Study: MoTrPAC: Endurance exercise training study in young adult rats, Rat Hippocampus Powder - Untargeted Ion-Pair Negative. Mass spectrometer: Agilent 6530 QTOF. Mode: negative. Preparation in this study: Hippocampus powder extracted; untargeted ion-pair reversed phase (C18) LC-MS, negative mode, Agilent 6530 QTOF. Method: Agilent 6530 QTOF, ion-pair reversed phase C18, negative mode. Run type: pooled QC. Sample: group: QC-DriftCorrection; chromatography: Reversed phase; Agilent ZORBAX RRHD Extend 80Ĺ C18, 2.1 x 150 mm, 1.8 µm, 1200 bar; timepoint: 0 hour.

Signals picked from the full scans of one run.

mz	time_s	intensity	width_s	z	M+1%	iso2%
558.967	156	1.6e3	14	-	-	-
640.968	156	1.4e3	12	-	-	-
720.970	156	1.3e3	16	-	-	-
598.958	156	1.3e3	28	-	-	-
556.971	157	2.3e3	25	-	-	-
734.928	157	1.1e3	11	-	-	-
463.012	158	2.2e3	25	-	-	-
480.985	158	2.1e3	21	-	-	-
638.974	158	1.8e3	26	-	-	-
738.950	158	1.2e3	13	-	-	-
656.955	158	1.0e3	22	-	-	-
474.969	159	1.4e3	27	-	-	-
498.983	159	1.3e3	17	-	-	-
616.924	159	9.9e2	19	-	-	-
580.989	160	1.3e3	6	-	-	-
652.928	160	1.2e3	10	-	-	-
381.009	160	1.1e3	14	-	-	-
554.970	160	1.1e3	17	-	-	-
680.960	160	1.0e3	17	-	-	-
620.998	161	1.7e3	17	-	-	-
505.000	161	1.1e3	19	-	-	-
374.992	161	1.1e3	17	-	-	-
674.943	161	9.6e2	17	-	-	-
216.854	162	2.3e3	55	-	-	-
580.984	162	1.2e3	17	-	-	-
1039.925	164	1.0e3	5	-	-	-
576.939	166	1.2e3	12	-	-	-
1037.931	169	4.1e3	112	1	39	-
558.968	169	1.1e3	8	-	-	-
982.021	172	2.0e3	118	-	-	-
562.986	172	1.1e3	25	-	-	-
982.994	175	1.3e3	25	-	-	-
955.972	176	2.4e3	41	-	-	-
117.929	188	1.4e3	8	-	-	-
516.955	190	1.3e3	31	-	-	-
592.937	191	1.0e3	26	-	-	-
656.947	194	9.8e2	23	-	-	-
552.885	196	1.0e3	10	-	-	-
141.017	196	9.7e2	16	-	-	-
640.969	197	1.1e3	12	-	-	-
480.986	198	1.3e3	22	-	-	-
159.941	199	1.1e3	11	-	-	-
498.983	199	1.1e3	25	-	-	-
217.005	202	1.8e3	12	-	-	-
102.976	203	1.2e3	7	-	-	-
158.939	205	4.3e3	22	-	-	-
616.920	205	1.0e3	22	-	-	-
217.002	208	1.1e3	8	-	-	-
436.109	214	2.4e3	6	-	-	-
535.153	214	1.3e3	9	-	-	-
1079.940	214	1.2e3	26	-	-	-
315.081	215	1.6e3	32	-	-	-
617.100	215	1.1e3	19	-	-	-
228.961	218	1.1e3	11	-	-	-
414.127	219	4.3e3	18	-	-	-
216.961	219	2.0e3	13	-	-	-
165.960	220	1.2e3	15	-	-	-
216.964	221	2.2e3	9	-	-	-
349.018	221	1.5e3	21	-	-	-
100.934	222	3.1e3	16	-	-	-
243.977	222	1.3e3	18	-	-	-
415.128	222	1.2e3	8	-	-	-
184.972	223	4.0e3	15	-	-	-
98.025	223	1.5e3	9	-	-	-
185.971	223	1.4e3	12	-	-	-
133.924	223	1.3e3	17	-	-	-
478.098	223	1.3e3	12	-	-	-
181.976	223	1.3e3	20	-	-	-
293.099	223	9.8e2	7	-	-	-
247.972	225	1.8e3	15	-	-	-
267.074	226	1.6e3	15	-	-	-
228.958	226	9.6e2	10	-	-	-
227.961	228	3.2e3	22	-	-	-
337.063	229	1.3e3	25	-	-	-
515.046	230	1.4e3	19	-	-	-
678.064	230	1.3e3	28	-	-	-
353.028	236	1.6e3	17	-	-	-
722.028	238	1.3e3	16	-	-	-
522.063	238	1.2e3	19	-	-	-
706.062	238	9.8e2	13	-	-	-
700.046	239	1.2e3	15	1	51	-
718.018	239	1.0e3	12	-	-	-
537.027	240	1.2e3	13	-	-	-
723.029	241	9.9e2	15	-	-	-
940.002	242	3.0e3	9	-	-	-
1067.047	242	2.8e3	3	1	27	-
1051.945	242	2.8e3	8	1	38	-
966.000	242	2.1e3	5	-	-	-
1023.978	242	1.5e3	6	-	-	-
429.138	242	1.4e3	11	-	-	-
891.062	242	1.3e3	11	1	37	-
451.119	246	1.2e3	7	-	-	-
216.854	247	1.3e3	7	-	-	-
158.940	249	1.7e3	10	-	-	-
957.970	253	9.6e2	32	-	-	-
698.216	254	1.2e3	8	-	-	-
169.955	255	1.4e3	9	-	-	-
415.121	255	1.4e3	7	-	-	-
601.072	255	1.2e3	7	-	-	-
125.965	256	3.4e3	9	-	-	-
622.002	256	1.1e3	10	-	-	-
100.934	257	4.1e3	7	-	-	-
133.924	257	1.8e3	6	-	-	-
317.980	257	1.4e3	11	-	-	-
436.052	258	3.8e3	10	-	-	-
320.987	258	1.3e3	11	-	-	-
88.041	258	1.3e3	7	-	-	-
318.987	258	1.3e3	6	-	-	-
442.070	258	1.1e3	8	-	-	-
1033.990	259	2.5e3	8	1	37	-
472.999	259	1.2e3	8	-	-	-
1053.030	259	1.0e3	15	-	-	-
639.974	260	9.6e2	8	-	-	-
940.002	261	1.6e3	37	-	-	-
303.013	261	1.2e3	9	-	-	-
498.174	265	1.5e3	11	1	39	-
214.952	265	1.1e3	5	-	-	-
365.136	266	1.5e3	7	-	-	-
939.996	275	1.1e3	8	-	-	-
216.854	276	1.6e3	18	-	-	-
199.851	278	2.0e3	8	-	-	-
442.084	279	1.6e3	7	-	-	-
1041.037	279	9.9e2	17	-	-	-
118.925	280	1.8e3	23	-	-	-
1051.946	280	1.5e3	63	-	-	-
351.133	281	1.0e3	7	-	-	-
117.929	282	1.1e3	32	-	-	-
580.026	283	9.6e2	11	-	-	-
102.976	286	2.1e3	33	-	-	-
652.180	286	1.6e3	16	-	-	-
601.039	288	1.2e3	14	-	-	-
603.040	290	1.6e3	17	1	45	-
657.948	290	1.3e3	12	-	-	-
428.026	291	4.0e3	13	-	-	-
620.136	291	1.1e3	23	-	-	-
645.089	292	1.9e3	14	-	-	-
997.188	292	1.5e3	13	-	-	-
627.016	292	1.4e3	16	-	-	-
975.206	293	2.7e3	11	1	36	-
569.103	294	2.8e3	17	-	-	-
141.017	296	1.5e3	11	-	-	-
130.945	300	2.1e3	30	-	-	-
1079.941	301	1.7e3	39	-	-	-
529.924	302	1.1e3	32	-	-	-
574.945	303	1.0e3	9	-	-	-
134.895	309	1.3e3	14	-	-	-
201.957	309	1.1e3	24	-	-	-
544.980	310	1.8e3	15	1	42	-
543.021	310	1.5e3	9	-	-	-
742.147	311	1.1e3	6	-	-	-
467.034	312	1.8e3	10	-	-	-
558.991	312	1.0e3	16	-	-	-
891.114	313	2.8e3	9	1	34	-
913.095	315	1.7e3	9	-	-	-
217.003	315	1.4e3	6	-	-	-
557.987	317	1.3e3	14	-	-	-
511.952	318	1.3e3	9	-	-	-
333.060	322	2.3e3	6	-	-	-
159.941	322	1.7e3	14	-	-	-
1040.038	324	3.0e3	113	-	-	-
135.030	324	2.6e3	10	-	-	-
241.012	327	1.5e3	7	-	-	-
982.997	329	1.2e3	22	-	-	-
648.197	329	1.0e3	4	-	-	-
435.959	330	2.8e3	11	1	31	-
595.936	330	2.5e3	6	-	-	-
469.036	331	1.5e3	6	-	-	-
449.973	331	1.2e3	6	-	-	-
692.900	331	9.8e2	5	1	55	-
465.067	332	3.1e3	6	-	-	-
569.065	332	2.1e3	5	-	-	-
517.977	332	1.2e3	5	-	-	-
499.967	333	2.0e3	7	-	-	-
483.076	333	1.2e3	5	-	-	-
728.908	333	1.0e3	7	-	-	-
449.071	334	3.2e3	7	1	23	-
696.973	334	1.7e3	6	1	44	-
628.883	335	2.1e3	10	1	36	-
471.051	335	1.6e3	6	-	-	-
417.948	335	1.5e3	10	1	28	-
597.947	335	1.1e3	7	-	-	-
794.957	335	1.0e3	10	-	-	-
399.937	335	9.6e2	13	-	-	-
630.898	336	1.5e3	5	-	-	-
632.914	336	1.1e3	7	-	-	-
444.092	337	1.3e3	5	-	-	-
403.967	337	1.1e3	7	-	-	-
596.943	338	2.6e3	20	-	-	-
422.927	338	1.8e3	16	-	-	-
189.004	338	1.6e3	18	-	-	-
447.016	339	1.2e3	10	-	-	-
648.199	340	2.0e3	8	1	42	-
401.953	340	1.4e3	10	-	-	-
647.136	340	1.1e3	10	-	-	-
59.015	340	9.8e2	11	-	-	-
266.089	341	4.5e3	6	-	-	-
142.999	341	2.8e3	9	-	-	-
326.112	341	2.6e3	7	-	-	-
115.004	341	2.3e3	5	-	-	-
645.122	341	1.8e3	11	1	37	-
